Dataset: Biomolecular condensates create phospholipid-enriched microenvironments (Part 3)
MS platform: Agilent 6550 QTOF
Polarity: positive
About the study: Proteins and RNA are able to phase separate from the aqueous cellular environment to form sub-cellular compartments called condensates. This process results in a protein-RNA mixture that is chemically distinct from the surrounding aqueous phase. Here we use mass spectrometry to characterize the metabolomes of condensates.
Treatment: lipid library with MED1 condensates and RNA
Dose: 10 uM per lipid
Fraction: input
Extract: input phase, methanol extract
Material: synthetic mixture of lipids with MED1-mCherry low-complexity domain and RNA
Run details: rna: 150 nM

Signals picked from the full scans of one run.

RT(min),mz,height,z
2.46,388.394,1.6e4,-
2.46,334.273,1.5e4,-
2.46,467.109,1.3e4,-
2.46,344.327,1.1e4,-
2.46,454.371,1.1e4,-
2.46,334.310,1.1e4,-
2.46,320.294,1.0e4,-
2.46,376.340,9.9e3,-
2.46,351.324,9.3e3,-
2.46,256.198,7.8e3,-
2.48,196.169,2.8e4,-
2.48,214.055,2.2e4,-
2.48,483.379,2.1e4,2
2.48,482.374,2.1e4,-
2.48,291.273,1.9e4,-
2.48,320.258,1.8e4,-
2.48,292.032,1.8e4,-
2.48,418.389,1.5e4,-
2.48,306.278,1.4e4,-
2.48,394.404,1.2e4,-
2.48,412.414,9.7e3,-
2.48,704.541,9.1e3,-
2.49,215.126,2.7e4,-
2.49,306.242,2.5e4,-
2.49,264.232,2.1e4,-
2.49,265.154,1.6e4,-
2.49,366.372,1.5e4,-
2.49,305.269,1.4e4,-
2.49,302.283,1.4e4,-
2.49,688.520,1.3e4,-
2.49,356.351,1.0e4,-
2.49,298.250,9.9e3,-
2.49,426.324,8.7e3,-
2.49,213.057,8.6e3,-
2.49,384.382,8.0e3,-
2.49,393.058,6.7e3,-
2.49,370.366,6.3e3,-
2.51,304.263,2.7e4,-
2.51,288.266,2.1e4,-
2.51,210.114,1.8e4,-
2.51,291.259,1.7e4,-
2.51,278.249,1.6e4,-
2.51,274.252,1.5e4,-
2.51,342.333,1.5e4,-
2.51,331.283,1.5e4,-
2.51,359.315,1.4e4,-
2.51,286.246,1.0e4,-
2.51,328.319,1.0e4,-
2.51,354.336,9.8e3,-
2.51,319.285,9.2e3,-
2.51,300.261,8.9e3,-
2.51,314.303,8.7e3,-
2.51,326.305,8.3e3,-
2.51,767.534,7.6e3,-
2.51,748.568,7.1e3,-
2.51,367.364,6.7e3,-
2.52,260.237,2.3e4,-
2.52,246.220,2.0e4,-
2.52,280.263,1.8e4,-
2.52,282.279,1.8e4,-
2.52,209.153,1.7e4,-
2.52,224.128,1.6e4,-
2.52,298.274,1.4e4,-
2.52,270.218,1.3e4,-
2.52,372.346,1.3e4,-
2.52,300.288,1.1e4,-
2.52,318.237,9.2e3,-
2.52,64.015,9.2e3,-
2.52,301.226,8.4e3,-
2.54,222.185,3.1e4,-
2.54,276.161,2.7e4,-
2.54,232.205,2.0e4,-
2.54,248.165,1.6e4,-
2.54,252.234,1.6e4,-
2.54,254.248,1.5e4,-
2.54,354.053,1.5e4,-
2.54,151.095,1.4e4,-
2.54,218.190,1.4e4,-
2.54,85.010,1.2e4,-
2.54,214.123,1.0e4,-
2.54,286.272,1.0e4,-
2.54,296.258,8.4e3,-
2.54,282.242,8.0e3,-
2.54,833.647,7.3e3,-
2.56,372.243,3.0e4,-
2.56,307.202,2.3e4,-
2.56,272.257,2.3e4,-
2.56,261.235,2.3e4,-
2.56,364.073,2.2e4,-
2.56,263.218,2.2e4,-
2.56,204.174,1.7e4,-
2.56,380.014,1.3e4,-
2.56,835.620,1.1e4,-
2.56,789.597,1.1e4,-
2.56,246.177,1.0e4,-
2.56,290.208,9.3e3,-
2.56,184.046,7.6e3,-
2.57,231.185,3.1e4,-
2.57,238.179,3.1e4,-
2.57,358.228,2.6e4,-
2.57,234.149,2.2e4,-
2.57,291.171,1.6e4,-
2.57,210.150,1.1e4,-
2.57,252.196,8.0e3,-
2.59,302.305,2.9e4,-
2.59,281.211,2.3e4,-
2.59,232.154,1.6e4,-
2.59,218.118,1.6e4,-
2.59,740.544,1.2e4,-
2.61,253.189,2.2e4,-
2.61,500.040,1.5e4,-
2.64,709.093,2.5e4,-
2.64,111.080,1.4e4,-
2.64,165.112,1.4e4,-
2.66,573.303,2.3e4,-
2.66,144.080,2.1e4,-
2.66,920.688,1.2e4,-
2.67,313.273,3.0e4,-
2.67,184.132,2.4e4,-
2.67,543.146,2.2e4,-
2.67,134.081,2.1e4,-
2.67,206.154,1.7e4,-
2.67,85.010,1.6e4,-
2.67,228.195,1.5e4,-
2.67,507.148,1.4e4,-
2.69,565.085,2.8e4,-
2.69,291.253,1.2e4,-
2.71,569.097,2.6e4,-
2.71,530.224,2.2e4,-
2.71,223.118,2.0e4,-
2.71,564.092,1.4e4,-
2.71,432.239,1.3e4,-
2.71,488.177,1.2e4,-
2.71,311.293,1.1e4,-
2.72,115.122,2.8e4,-
2.72,97.064,2.3e4,-
2.72,314.094,1.7e4,-
2.72,308.187,1.6e4,-
2.72,446.072,1.4e4,-
2.74,244.193,3.1e4,-
2.74,371.314,2.3e4,-
2.74,663.454,2.3e4,-
2.74,299.258,1.8e4,-
2.76,249.184,2.2e4,-
2.76,391.284,2.1e4,-
2.76,207.064,2.1e4,-
2.77,149.022,3.0e4,-
2.77,321.317,2.6e4,-
2.79,861.670,2.6e4,-
2.82,992.746,2.8e4,-
2.82,641.110,2.5e4,-
2.82,255.193,2.0e4,-
2.84,353.234,2.6e4,-
2.84,227.200,1.9e4,-
2.85,235.180,2.1e4,-
2.87,269.248,2.0e4,-
2.87,279.162,1.7e4,-
2.89,241.216,2.3e4,-
2.89,218.105,2.1e4,-
2.89,255.233,2.1e4,-
2.89,241.180,2.0e4,-
2.89,307.202,1.9e4,-
2.90,209.157,2.9e4,-
2.90,297.243,1.8e4,-
2.92,291.262,2.1e4,-
2.94,213.187,2.0e4,-
2.94,901.237,1.8e4,-
2.96,209.164,3.0e4,-
3.00,269.253,1.9e4,-
3.02,121.055,2.5e4,-
3.04,208.048,2.7e4,-
3.04,227.206,2.0e4,-
3.04,307.207,2.0e4,-
3.09,121.045,2.5e4,-
3.09,137.100,2.0e4,-
3.09,213.192,1.9e4,-
3.10,226.183,2.3e4,-
3.12,331.262,2.8e4,-
3.25,291.263,2.0e4,-
3.27,235.180,1.9e4,-
3.33,835.619,2.7e4,-
3.48,183.100,3.0e4,-
3.48,209.159,2.6e4,-
3.48,215.126,2.0e4,-
3.55,920.688,3.2e4,-
3.55,226.181,2.0e4,-
3.68,121.051,2.1e4,-
3.77,228.180,2.1e4,-
3.77,879.645,1.9e4,-
3.85,127.016,2.4e4,-
3.90,307.202,1.9e4,-
4.00,226.180,2.1e4,-
4.03,964.714,2.8e4,-
4.05,89.071,3.1e4,-
4.06,121.051,2.1e4,-
4.10,368.255,2.0e4,-
4.16,353.233,2.3e4,-
4.18,415.212,2.3e4,-
4.26,922.668,2.6e4,-
4.28,254.175,1.9e4,-
